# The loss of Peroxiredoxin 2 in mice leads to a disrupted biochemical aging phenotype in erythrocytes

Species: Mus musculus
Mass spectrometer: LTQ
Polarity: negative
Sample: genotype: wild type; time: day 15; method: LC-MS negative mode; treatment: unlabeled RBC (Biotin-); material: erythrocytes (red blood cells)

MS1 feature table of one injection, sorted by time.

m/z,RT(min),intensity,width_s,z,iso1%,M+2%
407.7,5.62,9.1e3,2,-,-,-
361.3,5.62,8.9e3,4,-,-,-
210.1,5.62,8.5e3,5,-,-,-
493.5,5.62,8.0e3,4,-,-,-
485.4,5.62,7.0e3,5,-,-,-
574.3,5.62,7.0e3,5,-,-,-
615.5,5.62,6.7e3,2,-,-,-
657.9,5.62,6.0e3,3,-,-,-
433.7,5.62,4.9e3,4,-,-,-
749.4,5.62,4.8e3,4,-,-,-
626.5,5.62,4.7e3,3,-,-,-
701.1,5.62,3.3e3,3,-,-,-
465.5,5.63,1.3e4,3,-,-,-
779.5,5.63,1.3e4,4,-,-,-
691.4,5.63,1.2e4,2,-,-,-
721.5,5.63,1.1e4,1,-,-,-
651.9,5.63,1.1e4,2,-,-,-
125.1,5.63,1.0e4,4,-,-,-
193.2,5.63,1.0e4,3,-,-,-
787.3,5.63,8.5e3,2,-,-,-
296.3,5.63,7.8e3,6,-,-,-
872.5,5.63,7.4e3,3,-,-,-
438.8,5.63,7.4e3,3,-,-,-
593.5,5.63,6.4e3,3,-,-,-
388.2,5.63,4.2e3,4,-,-,-
627.6,5.63,4.2e3,2,-,-,-
738.6,5.63,3.4e3,4,-,-,-
181.2,5.63,1.2e4,7,-,-,-
742.7,5.63,1.1e4,4,1,59,-
162.3,5.63,7.7e3,3,-,-,-
967.4,5.63,6.4e3,2,-,-,-
420.6,5.64,1.3e4,3,-,-,-
665.2,5.64,1.2e4,2,-,-,-
448.4,5.64,8.9e3,13,-,-,-
483.3,5.64,8.7e3,4,-,-,-
484.5,5.64,8.6e3,4,-,-,-
344.0,5.64,8.4e3,3,-,-,-
442.0,5.64,6.4e3,3,-,-,-
796.3,5.64,6.3e3,5,-,-,-
513.0,5.64,5.4e3,5,-,-,-
